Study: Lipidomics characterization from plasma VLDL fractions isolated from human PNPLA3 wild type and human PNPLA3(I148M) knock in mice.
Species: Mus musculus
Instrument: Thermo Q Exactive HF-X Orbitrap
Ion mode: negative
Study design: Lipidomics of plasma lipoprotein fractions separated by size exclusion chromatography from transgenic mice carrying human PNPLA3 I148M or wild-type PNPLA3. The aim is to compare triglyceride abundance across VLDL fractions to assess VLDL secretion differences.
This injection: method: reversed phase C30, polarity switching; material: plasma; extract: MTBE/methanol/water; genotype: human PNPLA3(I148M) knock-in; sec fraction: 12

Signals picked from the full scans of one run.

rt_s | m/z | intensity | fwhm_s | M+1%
1270 | 280.940 | 2.0e6 | 13 | -
1270 | 502.903 | 3.0e5 | 16 | -
1270 | 552.877 | 2.4e5 | 14 | -
1270 | 468.942 | 2.2e5 | 13 | -
1271 | 520.911 | 1.4e6 | 12 | 12
1271 | 772.959 | 2.1e5 | 54 | -
1271 | 506.897 | 2.1e5 | 14 | -
1272 | 249.002 | 3.0e5 | 18 | -
1272 | 470.939 | 2.0e5 | 16 | -
1273 | 249.045 | 8.5e5 | 14 | -
1274 | 504.900 | 3.4e5 | 23 | -
1274 | 248.997 | 3.2e5 | 168 | -
1274 | 248.945 | 2.7e5 | 17 | -
1274 | 550.880 | 2.1e5 | 20 | -
1274 | 770.962 | 3.0e5 | 27 | -
1277 | 248.899 | 8.5e5 | 22 | -
1277 | 249.050 | 4.8e5 | 3 | -
1281 | 248.905 | 5.3e5 | 6 | -
1288 | 248.901 | 7.5e5 | 3 | -
1292 | 226.978 | 8.2e5 | 538 | -
1292 | 249.044 | 8.0e5 | 7 | -
1292 | 248.944 | 3.3e5 | 15 | -
1292 | 346.872 | 2.0e5 | 10 | -
1297 | 249.050 | 3.4e5 | 6 | -
1300 | 249.002 | 3.0e5 | 6 | -
1300 | 294.982 | 2.7e5 | 297 | -
1301 | 248.904 | 7.3e5 | 13 | -
1302 | 557.834 | 2.4e5 | 3 | -
1303 | 249.041 | 5.9e5 | 10 | -
1309 | 248.900 | 8.4e5 | 18 | -
1309 | 249.002 | 2.5e5 | 3 | -
1311 | 249.006 | 3.0e5 | 4 | -
1315 | 248.898 | 6.4e5 | 7 | -
1317 | 249.006 | 2.8e5 | 3 | -
1319 | 249.049 | 6.7e5 | 7 | -
1319 | 249.041 | 4.2e5 | 6 | -
1322 | 248.898 | 7.3e5 | 44 | -
1322 | 248.907 | 2.1e5 | 6 | -
1334 | 248.943 | 3.0e5 | 11 | -
1335 | 543.027 | 2.6e5 | 52 | -
1340 | 249.006 | 3.5e5 | 8 | -
1340 | 253.145 | 2.6e5 | 255 | -
1343 | 248.945 | 2.7e5 | 8 | -
1347 | 248.949 | 2.6e5 | 20 | -
1347 | 723.687 | 2.0e5 | 36 | -
1348 | 249.049 | 8.1e5 | 22 | -
1350 | 813.599 | 3.1e5 | 84 | -
1357 | 262.075 | 2.5e5 | 6 | -
1358 | 248.902 | 8.6e5 | 47 | -
1358 | 695.655 | 2.3e5 | 61 | -
1361 | 426.968 | 4.0e6 | 99 | 10
1364 | 248.985 | 1.2e6 | 160 | -
1364 | 224.900 | 2.1e5 | 10 | -
1365 | 745.612 | 2.1e6 | 201 | 49
1365 | 452.923 | 1.1e6 | 7 | -
1365 | 275.100 | 1.0e6 | 271 | -
1365 | 306.106 | 9.5e5 | 58 | -
1365 | 374.907 | 4.8e5 | 7 | -
1365 | 378.919 | 2.6e5 | 7 | -
1365 | 237.076 | 2.3e5 | 8 | -
1365 | 397.369 | 2.1e5 | 18 | -
1365 | 413.091 | 2.0e5 | 10 | -
1365 | 301.115 | 2.0e5 | 19 | -
1366 | 357.103 | 2.4e7 | 10 | 12
1366 | 248.962 | 1.8e7 | 9 | 6
1366 | 384.936 | 3.0e6 | 11 | -
1366 | 286.066 | 2.6e6 | 9 | 10
1366 | 279.087 | 2.6e6 | 11 | 10
1366 | 289.116 | 2.1e6 | 51 | 11
1366 | 312.043 | 1.8e6 | 144 | 10
1366 | 316.948 | 1.8e6 | 7 | 8
1366 | 229.094 | 1.7e6 | 210 | 11
1366 | 343.087 | 1.7e6 | 7 | 12
1366 | 265.071 | 1.6e6 | 9 | 7
1366 | 383.080 | 1.1e6 | 62 | 13
1366 | 263.985 | 6.8e5 | 8 | -
1366 | 371.119 | 6.5e5 | 10 | -
1366 | 331.973 | 5.8e5 | 6 | -
1366 | 251.092 | 5.6e5 | 9 | -
1366 | 353.955 | 4.9e5 | 7 | -
1366 | 306.919 | 4.9e5 | 7 | -
1366 | 330.112 | 4.5e5 | 7 | 35
1366 | 442.894 | 3.9e5 | 6 | -
1366 | 372.114 | 3.8e5 | 11 | -
1366 | 481.463 | 3.8e5 | 11 | -
1366 | 588.898 | 3.6e5 | 11 | -
1366 | 244.055 | 3.4e5 | 7 | -
1366 | 1027.867 | 3.3e5 | 15 | 66
1366 | 238.932 | 3.2e5 | 8 | -
1366 | 272.051 | 3.1e5 | 47 | -
1366 | 467.948 | 3.0e5 | 7 | -
1366 | 369.103 | 2.6e5 | 11 | -
1366 | 355.087 | 2.3e5 | 11 | -
1366 | 300.082 | 2.3e5 | 9 | -
1366 | 709.647 | 2.3e5 | 13 | 56
1366 | 735.582 | 2.2e5 | 43 | 74
1366 | 399.960 | 2.2e5 | 7 | -
1366 | 402.985 | 2.1e5 | 5 | -
1367 | 315.093 | 5.4e6 | 12 | 10
1367 | 243.110 | 3.9e6 | 258 | 11
1367 | 729.617 | 1.5e6 | 15 | 57
1367 | 701.585 | 3.4e5 | 10 | 45
1367 | 509.494 | 3.1e5 | 17 | -
1367 | 537.526 | 2.6e5 | 12 | 46
1367 | 523.510 | 2.6e5 | 11 | -
1367 | 212.988 | 2.5e5 | 8 | -
1367 | 411.385 | 2.2e5 | 9 | -
1368 | 248.901 | 9.0e5 | 25 | -
1368 | 725.643 | 5.7e5 | 40 | 42
1368 | 357.065 | 4.5e5 | 18 | -
1368 | 467.448 | 3.2e5 | 40 | 44
1368 | 439.416 | 3.1e5 | 22 | 34
1368 | 495.479 | 2.8e5 | 8 | 45
1368 | 743.595 | 2.3e5 | 13 | -
1368 | 510.882 | 2.3e5 | 7 | -
1368 | 483.443 | 2.1e5 | 18 | -
1368 | 321.944 | 2.0e5 | 7 | -
1368 | 280.940 | 2.0e6 | 13 | -
1368 | 281.084 | 8.6e5 | 10 | -
1368 | 249.049 | 7.1e5 | 4 | -
1368 | 247.105 | 6.3e5 | 37 | -
1368 | 453.432 | 3.7e5 | 16 | -
1368 | 248.936 | 2.2e5 | 7 | -
1368 | 209.154 | 2.0e5 | 55 | -
1369 | 425.401 | 2.8e5 | 18 | -
1369 | 385.939 | 2.2e5 | 11 | -
1370 | 583.530 | 5.9e5 | 152 | 48
1370 | 293.176 | 5.8e5 | 203 | -
1370 | 485.420 | 2.6e5 | 78 | -
1371 | 527.467 | 1.1e6 | 204 | -
1371 | 499.436 | 6.9e5 | 217 | -
1371 | 248.941 | 3.1e5 | 21 | -
1372 | 688.958 | 2.6e5 | 118 | -
1373 | 426.968 | 4.0e6 | 147 | 9
1375 | 344.979 | 6.4e5 | 431 | -
1377 | 667.624 | 2.7e5 | 90 | -
1378 | 639.593 | 4.2e5 | 221 | -
1378 | 543.027 | 2.8e5 | 102 | -
1378 | 248.949 | 2.7e5 | 4 | -
1379 | 248.897 | 7.7e5 | 29 | -
1382 | 248.945 | 3.0e5 | 16 | -
1385 | 249.049 | 7.4e5 | 18 | -
1387 | 242.176 | 2.4e5 | 141 | -
1389 | 249.005 | 3.3e5 | 21 | -
1391 | 403.093 | 2.3e5 | 9 | -
1392 | 248.905 | 5.8e5 | 23 | -
1398 | 248.997 | 3.4e5 | 71 | -
1398 | 538.861 | 2.3e5 | 54 | -
1399 | 248.940 | 3.3e5 | 8 | -
1403 | 248.902 | 8.8e5 | 80 | -
1403 | 249.042 | 6.7e5 | 11 | -
1405 | 249.004 | 3.3e5 | 19 | -
1407 | 248.905 | 5.7e5 | 7 | -
1410 | 325.184 | 2.1e5 | 11 | -
1415 | 248.943 | 3.1e5 | 19 | -
1419 | 249.002 | 2.7e5 | 10 | -
1425 | 428.964 | 2.0e5 | 13 | -
1426 | 612.564 | 2.3e5 | 20 | -
1426 | 248.938 | 2.0e5 | 11 | -
1428 | 249.006 | 3.4e5 | 16 | -
1432 | 248.942 | 3.6e5 | 31 | -
1433 | 813.599 | 3.0e5 | 149 | -
1435 | 249.049 | 6.6e5 | 8 | -
1436 | 541.483 | 2.6e5 | 170 | -
1440 | 569.514 | 2.1e5 | 87 | -
1441 | 222.969 | 3.0e5 | 272 | -
1445 | 611.561 | 4.7e5 | 151 | -
1446 | 249.050 | 3.6e5 | 12 | -
1449 | 249.002 | 3.3e5 | 17 | -
1449 | 346.872 | 2.0e5 | 11 | -
1451 | 248.949 | 2.3e5 | 7 | -
1461 | 555.499 | 7.8e5 | 232 | 46
1461 | 249.006 | 3.1e5 | 14 | -
1461 | 248.949 | 2.2e5 | 10 | -
1463 | 797.603 | 2.4e5 | 96 | -
1463 | 311.169 | 2.0e5 | 69 | -
1466 | 248.905 | 5.4e5 | 37 | -
1470 | 528.470 | 4.6e5 | 192 | -
1473 | 248.941 | 3.9e5 | 47 | -
1476 | 249.042 | 6.6e5 | 11 | -
1477 | 249.045 | 9.0e5 | 42 | -
1478 | 248.898 | 8.0e5 | 12 | -
1482 | 249.049 | 7.6e5 | 15 | -
1482 | 248.993 | 5.3e5 | 1122 | -
1483 | 280.983 | 4.7e5 | 152 | -
1484 | 249.002 | 3.5e5 | 45 | -
1487 | 513.451 | 2.6e5 | 46 | -
1489 | 500.439 | 3.0e5 | 199 | -
1489 | 248.997 | 2.8e5 | 66 | -
1492 | 507.208 | 2.0e5 | 51 | -
1497 | 346.872 | 2.2e5 | 7 | -
1500 | 248.902 | 9.3e5 | 38 | -
1501 | 248.898 | 7.0e5 | 29 | -
1506 | 248.905 | 6.6e5 | 20 | -
1507 | 262.075 | 2.2e5 | 10 | -
1510 | 212.979 | 2.3e5 | 61 | -
1511 | 248.950 | 2.1e5 | 5 | -
1513 | 230.047 | 6.4e5 | 156 | -
1513 | 248.993 | 4.6e5 | 11 | -
1517 | 229.044 | 8.4e6 | 160 | -
